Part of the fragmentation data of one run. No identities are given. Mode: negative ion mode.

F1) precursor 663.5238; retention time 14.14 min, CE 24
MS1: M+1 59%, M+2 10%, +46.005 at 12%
[92.0762, 100]
[590.9346, 55]
[257.0843, 50]
[102.8645, 49]
[268.2027, 47]
[66.0754, 45]
[76.0231, 44]
[74.8782, 44]

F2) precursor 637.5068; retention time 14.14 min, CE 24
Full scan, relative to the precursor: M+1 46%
[505.3208, 100]
[356.1386, 20]
[227.0614, 18]
[78.0408, 18]
[102.9484, 15]

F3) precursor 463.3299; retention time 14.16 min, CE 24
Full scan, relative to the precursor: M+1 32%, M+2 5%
[59.0126, 100]
[61.9870, 23]
[92.0736, 15]
[84.0801, 5]
[58.0568, 5]
[98.0431, 5]

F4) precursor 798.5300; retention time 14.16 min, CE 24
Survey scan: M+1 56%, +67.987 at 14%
[281.2505, 100]
[253.2178, 72]
[255.2336, 31]
[282.2519, 31]
[716.5188, 29]
[92.0782, 24]
[92.0727, 23]
[283.2644, 23]
[61.9870, 19]
[744.5522, 19]
[115.9199, 15]
[548.3916, 15]
[210.9576, 13]
[144.1360, 13]

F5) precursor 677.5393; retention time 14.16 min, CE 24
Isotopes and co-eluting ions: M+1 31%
[59.0124, 100]
[585.5578, 31]
[330.1116, 30]
[315.3487, 27]
[125.9421, 26]
[607.4885, 25]
[114.9163, 23]
[61.9870, 20]

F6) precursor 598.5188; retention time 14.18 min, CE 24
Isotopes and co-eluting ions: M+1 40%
[61.9870, 100]
[92.0768, 19]
[92.0708, 8]
[595.3068, 7]
[253.2900, 6]
[132.0730, 6]
[152.9010, 6]

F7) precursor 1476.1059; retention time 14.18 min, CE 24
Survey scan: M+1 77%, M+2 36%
[281.2496, 100]
[716.5244, 76]
[279.2339, 73]
[253.2184, 71]
[255.2338, 32]
[283.2658, 31]
[742.5392, 30]
[303.2299, 17]
[305.2492, 15]
[777.8711, 14]
[853.8115, 12]
[127.0070, 10]

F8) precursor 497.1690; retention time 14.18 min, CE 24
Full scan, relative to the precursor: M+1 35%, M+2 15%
[497.1682, 100]
[92.0733, 89]
[171.9830, 26]
[118.0712, 20]
[181.1520, 17]
[107.1462, 15]

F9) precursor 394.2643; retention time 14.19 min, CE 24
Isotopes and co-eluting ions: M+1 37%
[59.0125, 100]
[325.1853, 42]
[92.0731, 41]
[311.1698, 41]
[61.9870, 31]
[126.1155, 11]
[220.9060, 10]
[240.8279, 10]
[116.1080, 10]
[56.0628, 9]

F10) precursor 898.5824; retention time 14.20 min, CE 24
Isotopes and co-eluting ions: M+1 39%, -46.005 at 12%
[112.9845, 100]
[127.0003, 16]
[281.2505, 9]
[305.2501, 9]
[92.0746, 5]
[553.4820, 5]
[286.3473, 5]
[172.0528, 4]
[167.9677, 4]
[279.2330, 4]
[119.0729, 4]
[301.2248, 4]

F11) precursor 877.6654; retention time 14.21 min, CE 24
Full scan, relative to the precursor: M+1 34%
[329.2502, 100]
[116.9274, 92]
[61.9870, 76]
[116.9714, 61]
[699.5617, 45]
[281.2495, 43]
[327.2335, 41]
[92.0749, 41]
[741.6096, 28]
[685.6907, 27]
[757.2518, 27]
[91.9197, 18]

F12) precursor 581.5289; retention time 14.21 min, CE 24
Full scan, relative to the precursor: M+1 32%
[428.7530, 100]
[290.4226, 90]
[83.7311, 84]
[84.7651, 84]
[119.2682, 79]
[58.3466, 78]
[62.7115, 77]
[72.9811, 74]
[57.0441, 72]
[63.8657, 71]

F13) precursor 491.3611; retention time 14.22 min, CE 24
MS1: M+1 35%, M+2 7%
[283.1819, 100]
[385.7267, 91]
[147.0385, 87]
[109.1428, 86]

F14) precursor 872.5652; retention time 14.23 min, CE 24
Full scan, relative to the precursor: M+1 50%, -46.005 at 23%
[112.9846, 100]
[279.2342, 36]
[61.9870, 34]
[305.2495, 32]
[127.0003, 17]
[311.2959, 14]
[281.2491, 14]
[306.2535, 13]
[797.5905, 12]
[280.2369, 11]
[798.5943, 10]
[796.5852, 9]
[283.2646, 8]
[282.2535, 7]

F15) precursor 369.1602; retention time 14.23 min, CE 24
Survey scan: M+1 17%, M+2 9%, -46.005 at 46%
[92.0726, 100]
[92.0775, 63]
[61.9870, 63]
[367.3589, 49]
[216.9959, 48]

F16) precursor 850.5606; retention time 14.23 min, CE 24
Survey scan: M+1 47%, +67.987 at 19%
[61.9871, 100]
[305.2490, 69]
[283.2652, 21]
[303.2338, 21]
[768.5538, 18]
[306.2540, 16]
[89.0231, 15]
[769.5605, 12]
[329.2494, 9]
[284.7518, 8]
[673.8749, 8]
[391.8474, 7]

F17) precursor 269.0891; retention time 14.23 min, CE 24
[59.0125, 100]

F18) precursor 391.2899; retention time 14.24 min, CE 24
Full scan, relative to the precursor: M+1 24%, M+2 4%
[59.0125, 100]

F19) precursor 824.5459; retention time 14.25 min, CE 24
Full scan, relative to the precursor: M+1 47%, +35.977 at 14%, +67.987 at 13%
[61.9870, 100]
[279.2337, 48]
[281.2484, 33]
[283.2659, 19]
[742.5380, 12]
[282.2531, 10]
[280.2374, 7]
[743.5438, 5]
[92.0733, 5]
[675.7013, 3]
[507.2624, 3]
[255.2334, 3]
[686.4334, 3]
[227.8248, 3]

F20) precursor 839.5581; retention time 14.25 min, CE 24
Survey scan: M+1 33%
[329.2495, 100]
[303.2328, 41]
[305.2496, 41]
[330.2538, 23]
[255.2334, 22]
[776.5632, 21]
[778.5797, 21]
[780.5846, 19]
[301.2180, 19]
[464.3135, 17]
[331.2657, 16]
[61.9869, 16]
[304.2380, 12]
[777.5626, 11]

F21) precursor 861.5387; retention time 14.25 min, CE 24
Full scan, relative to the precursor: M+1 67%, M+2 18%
[329.2498, 100]
[61.9871, 49]
[330.2526, 37]
[127.0003, 24]
[279.2350, 22]
[861.5436, 18]
[777.5629, 17]
[464.3140, 15]
[776.5630, 12]
[280.2386, 11]
[102.9558, 10]
[465.3210, 10]
[281.2491, 9]
[331.2550, 8]

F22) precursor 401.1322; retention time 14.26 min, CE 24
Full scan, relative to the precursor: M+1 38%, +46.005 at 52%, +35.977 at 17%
[269.0344, 100]
[113.2742, 10]
[332.3034, 10]
[59.3640, 9]
[63.2115, 8]
[51.5897, 7]

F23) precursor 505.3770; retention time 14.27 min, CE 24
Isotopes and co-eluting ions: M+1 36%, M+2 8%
[59.0126, 100]
[445.3544, 8]
[459.3272, 6]
[92.0725, 5]
[460.3302, 4]
[92.0775, 3]
[137.1688, 3]
[310.1806, 3]
[281.9961, 2]
[85.8813, 2]

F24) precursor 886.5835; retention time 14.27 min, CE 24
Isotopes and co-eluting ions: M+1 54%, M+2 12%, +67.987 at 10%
[127.0004, 100]
[112.9846, 8]
[303.2354, 6]
[305.2498, 5]
[750.5519, 4]
[141.0154, 3]
[281.2495, 3]
[751.5518, 3]
[831.2325, 3]
[559.8206, 3]
[204.9550, 3]
[61.9870, 3]
[655.0598, 2]
[675.6982, 2]

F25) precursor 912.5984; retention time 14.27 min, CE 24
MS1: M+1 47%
[127.0004, 100]
[329.2521, 6]
[112.9843, 5]
[141.0165, 5]
[92.0744, 5]
[624.3977, 4]
[528.6732, 4]
[128.0033, 4]
[519.7415, 4]
[562.4165, 4]
[593.1221, 3]
[66.9887, 3]

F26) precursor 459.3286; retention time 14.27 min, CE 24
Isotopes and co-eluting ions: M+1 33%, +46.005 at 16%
[459.3280, 100]
[92.0738, 11]
[51.0374, 5]
[184.0792, 4]
[92.8878, 4]
[104.0782, 4]
[71.0558, 4]
[51.0353, 3]

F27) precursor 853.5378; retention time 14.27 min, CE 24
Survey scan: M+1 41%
[305.2493, 100]
[61.9870, 91]
[303.2345, 89]
[306.2521, 38]
[793.6171, 34]
[92.0721, 28]
[301.2187, 26]
[92.0779, 22]
[255.2339, 22]
[331.2656, 21]
[329.2492, 21]
[779.5834, 20]
[778.5879, 18]
[283.2653, 16]

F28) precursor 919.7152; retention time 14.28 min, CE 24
[741.6081, 100]
[158.9749, 70]
[115.9197, 44]
[92.0726, 39]
[742.6160, 37]
[873.7050, 33]
[127.0005, 32]
[878.4247, 30]
[305.2480, 25]
[491.9801, 23]
[116.9273, 19]
[66.8946, 17]

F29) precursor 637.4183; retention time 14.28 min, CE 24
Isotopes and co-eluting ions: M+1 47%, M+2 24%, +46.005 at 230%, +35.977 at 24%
[505.3203, 100]
[92.0737, 56]
[506.3252, 34]
[526.9155, 28]
[468.4204, 25]
[457.4198, 24]
[319.7264, 24]
[150.1597, 22]

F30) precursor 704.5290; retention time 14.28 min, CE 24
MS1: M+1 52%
[241.2182, 100]
[61.9869, 65]
[645.5255, 63]
[281.7980, 25]
[185.9668, 24]
[232.8036, 23]
[143.9114, 20]

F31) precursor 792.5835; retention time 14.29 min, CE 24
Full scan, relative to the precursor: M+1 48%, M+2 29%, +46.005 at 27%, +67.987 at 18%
[255.2336, 100]
[269.2494, 42]
[329.2499, 32]
[283.2655, 23]
[267.2335, 21]
[61.9870, 21]
[256.2365, 17]
[253.2173, 14]
[241.2177, 13]
[281.2492, 13]
[732.5555, 12]
[59.0124, 9]
[268.2378, 9]
[270.2533, 7]

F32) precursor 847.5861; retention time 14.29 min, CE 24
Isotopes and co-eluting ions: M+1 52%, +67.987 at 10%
[61.9870, 100]
[281.2492, 40]
[282.2526, 31]
[279.2337, 19]
[772.5785, 11]
[280.2373, 11]
[253.2182, 9]
[283.2615, 9]
[771.5768, 9]
[303.2333, 8]
[329.2493, 7]
[330.2536, 6]
[112.9844, 6]
[59.0124, 5]

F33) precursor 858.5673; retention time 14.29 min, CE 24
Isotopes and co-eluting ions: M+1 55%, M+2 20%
[329.2494, 100]
[279.2341, 47]
[305.2495, 46]
[281.2495, 36]
[776.5616, 26]
[330.2531, 21]
[306.2530, 18]
[797.5901, 17]
[283.2654, 16]
[798.6046, 14]
[61.9870, 14]
[127.0003, 14]
[282.2539, 14]
[311.2962, 13]

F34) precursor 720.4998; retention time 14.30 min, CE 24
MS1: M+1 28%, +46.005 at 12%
[303.2330, 100]
[83.0239, 82]
[92.0771, 21]
[92.0717, 18]
[304.2390, 16]
[700.5266, 14]
[436.2859, 13]
[469.7792, 12]
[378.0916, 11]
[232.0514, 10]
[59.9675, 9]
[59.0427, 8]

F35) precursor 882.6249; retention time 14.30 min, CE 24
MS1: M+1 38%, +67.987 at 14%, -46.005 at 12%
[61.9870, 100]
[281.2498, 41]
[329.2495, 39]
[92.0751, 37]
[331.2643, 34]
[121.0286, 33]
[112.9845, 32]
[283.2660, 31]
[822.5952, 26]
[83.0239, 19]
[836.4356, 18]
[355.0379, 17]
[429.1903, 17]
[179.1731, 17]

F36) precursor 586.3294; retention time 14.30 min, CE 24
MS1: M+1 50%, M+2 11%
[61.9871, 100]
[92.0749, 40]
[399.1952, 10]
[552.4999, 9]
[483.6814, 8]
[145.1769, 7]
[117.9062, 6]
[76.0148, 6]

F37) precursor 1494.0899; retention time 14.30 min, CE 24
[303.2338, 100]
[750.5499, 54]
[279.2345, 50]
[281.2494, 43]
[742.5358, 36]
[329.2493, 32]
[776.5534, 24]
[283.2673, 20]
[751.5458, 18]
[464.3142, 14]
[304.2364, 14]
[451.0519, 11]
[1355.1993, 10]
[465.3139, 10]

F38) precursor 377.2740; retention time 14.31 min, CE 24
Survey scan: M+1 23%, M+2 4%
[92.0724, 100]
[92.0774, 91]
[61.9871, 45]
[79.0821, 43]

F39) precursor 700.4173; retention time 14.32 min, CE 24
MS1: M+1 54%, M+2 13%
[279.2336, 100]
[61.9870, 86]
[92.0745, 27]
[280.2375, 27]
[281.2484, 16]
[251.2016, 10]
[255.2337, 9]
[506.3185, 7]
[185.8868, 5]
[92.0696, 5]
[59.0126, 5]

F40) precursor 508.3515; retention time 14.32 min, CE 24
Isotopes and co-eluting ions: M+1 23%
[59.0125, 100]
[61.9870, 63]
[92.0718, 35]
[92.0779, 23]
[477.1599, 12]
[60.0159, 11]
[78.9492, 10]
[210.1235, 10]
[147.9677, 9]
[108.0416, 9]

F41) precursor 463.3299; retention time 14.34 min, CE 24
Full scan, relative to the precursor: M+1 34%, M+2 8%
[59.0125, 100]
[61.9870, 26]
[92.0720, 10]
[92.0771, 7]
[209.8261, 6]
[440.3801, 6]
[269.0340, 6]
[339.7431, 5]
[96.9027, 5]
[51.0435, 4]
[75.0370, 4]
[54.9726, 4]

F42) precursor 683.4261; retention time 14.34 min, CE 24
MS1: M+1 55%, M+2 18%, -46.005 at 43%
[505.3225, 100]
[506.3233, 36]
[637.4225, 25]
[92.0717, 25]
[92.0772, 23]
[638.4215, 13]
[621.3080, 12]
[608.3840, 11]
[73.1036, 11]
[117.8563, 10]
[61.0316, 9]

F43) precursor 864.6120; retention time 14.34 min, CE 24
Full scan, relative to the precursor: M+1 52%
[61.9870, 100]
[329.2499, 96]
[281.2501, 65]
[804.5936, 62]
[330.2528, 57]
[92.0714, 48]
[92.0765, 45]
[327.2329, 45]
[545.1307, 37]
[129.1105, 34]
[777.5578, 34]
[542.6426, 33]
[619.0234, 32]
[111.9080, 31]

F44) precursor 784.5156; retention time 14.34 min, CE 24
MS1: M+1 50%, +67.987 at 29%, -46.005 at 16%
[92.0755, 100]
[61.9869, 85]
[281.2497, 78]
[253.2181, 50]
[283.2642, 41]
[399.6647, 33]
[314.0663, 32]
[255.8417, 31]
[92.0702, 30]
[111.8933, 28]
[250.1315, 27]
[66.9147, 27]

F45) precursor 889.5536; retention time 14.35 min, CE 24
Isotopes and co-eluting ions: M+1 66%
[127.0002, 100]
[61.9871, 91]
[129.9749, 69]
[116.9276, 35]
[128.9584, 33]
[204.8282, 20]
[466.3210, 18]
[244.2244, 17]

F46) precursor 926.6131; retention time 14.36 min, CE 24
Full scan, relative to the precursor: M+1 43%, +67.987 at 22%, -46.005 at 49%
[141.0160, 100]
[112.9847, 34]
[329.2494, 34]
[127.0005, 30]
[776.5620, 26]
[894.4940, 14]
[100.1227, 12]
[303.2368, 12]
[421.4195, 12]
[180.2060, 11]
[308.2375, 10]

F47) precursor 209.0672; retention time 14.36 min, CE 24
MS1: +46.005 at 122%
[209.0667, 100]
[76.9687, 29]
[119.9619, 24]
[191.0560, 19]
[207.0127, 16]
[176.8586, 11]
[177.0958, 11]
[164.8948, 11]
[107.9254, 10]
[121.1278, 9]

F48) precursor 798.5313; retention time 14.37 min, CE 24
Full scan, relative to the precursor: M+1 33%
[281.2485, 100]
[255.2331, 43]
[282.2547, 26]
[61.9871, 22]
[747.8230, 20]
[176.8002, 18]
[112.0967, 17]
[102.8966, 16]

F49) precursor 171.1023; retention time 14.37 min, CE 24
[171.1023, 100]
[59.0125, 37]
[127.1121, 34]
[168.9894, 20]
[89.0232, 19]
[61.9869, 14]
[92.0740, 13]
[167.1269, 9]
[82.0466, 9]

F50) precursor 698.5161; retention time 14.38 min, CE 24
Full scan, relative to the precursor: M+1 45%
[279.2336, 100]
[280.2378, 14]
[505.3219, 12]
[698.5154, 10]
[92.0732, 9]
[507.3227, 6]
[436.2853, 6]
[506.3219, 5]
[660.8330, 5]
[75.0276, 3]

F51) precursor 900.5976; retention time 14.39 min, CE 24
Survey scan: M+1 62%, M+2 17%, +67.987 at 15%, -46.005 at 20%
[141.0160, 100]
[127.0004, 77]
[112.9846, 51]
[303.2334, 39]
[92.0750, 36]
[750.5391, 18]
[311.2963, 11]
[272.8609, 10]
[305.2479, 9]
[576.2728, 9]
[91.0646, 8]
[340.1956, 8]

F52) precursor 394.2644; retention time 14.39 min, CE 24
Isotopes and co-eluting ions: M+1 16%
[59.0125, 100]
[61.9870, 62]
[325.1842, 55]
[311.1684, 51]
[326.1912, 13]
[60.0159, 9]
[237.7500, 9]
[61.0831, 8]

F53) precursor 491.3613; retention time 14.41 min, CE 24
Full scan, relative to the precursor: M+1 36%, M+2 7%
[92.0757, 100]
[282.0859, 58]
[227.9517, 57]
[89.0233, 51]
[61.9871, 46]

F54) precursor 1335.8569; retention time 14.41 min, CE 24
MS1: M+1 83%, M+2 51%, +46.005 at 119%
[1335.8630, 100]
[113.0232, 64]
[161.0449, 44]
[179.0560, 29]
[92.0718, 28]
[143.0345, 21]
[166.0232, 21]
[101.0232, 17]

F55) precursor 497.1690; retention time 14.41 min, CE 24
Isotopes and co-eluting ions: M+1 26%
[497.1685, 100]
[418.2081, 24]
[61.9869, 23]
[171.9828, 23]
[133.9910, 21]
[182.0409, 21]
[116.1235, 19]
[131.0442, 18]
[59.0306, 16]

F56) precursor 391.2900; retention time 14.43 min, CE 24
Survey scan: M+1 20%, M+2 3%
[59.0125, 100]
[331.2681, 3]
[60.0158, 2]

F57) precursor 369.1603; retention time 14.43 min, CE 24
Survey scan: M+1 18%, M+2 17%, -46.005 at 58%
[61.9870, 100]
[92.0728, 99]
[291.2313, 57]
[313.8380, 54]
[150.8708, 49]
[311.1689, 47]
[83.0491, 43]

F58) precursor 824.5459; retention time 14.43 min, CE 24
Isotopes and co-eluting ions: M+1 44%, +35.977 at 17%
[61.9870, 100]
[279.2336, 22]
[281.2490, 16]
[92.0762, 7]
[742.5438, 4]
[283.2654, 4]
[305.2487, 4]
[629.7348, 4]
[444.8692, 3]
[464.0198, 3]
[345.3072, 3]
[282.2534, 3]
[62.0945, 3]

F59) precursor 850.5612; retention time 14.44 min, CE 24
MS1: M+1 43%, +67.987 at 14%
[61.9870, 100]
[305.2502, 52]
[303.2326, 21]
[768.5562, 21]
[89.0230, 18]
[283.2670, 17]
[304.2366, 14]
[306.2505, 12]
[116.9704, 10]
[443.3327, 9]

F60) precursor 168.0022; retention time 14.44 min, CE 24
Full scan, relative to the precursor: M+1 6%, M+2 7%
[83.0238, 100]
[61.9871, 72]
[59.0124, 19]
[68.9946, 6]

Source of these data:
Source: Homo sapiens
Mass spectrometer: Thermo Q Exactive Orbitrap
Strain: THP1
Genotype: IFITM3 overexpression
Material: cultured cells
Sample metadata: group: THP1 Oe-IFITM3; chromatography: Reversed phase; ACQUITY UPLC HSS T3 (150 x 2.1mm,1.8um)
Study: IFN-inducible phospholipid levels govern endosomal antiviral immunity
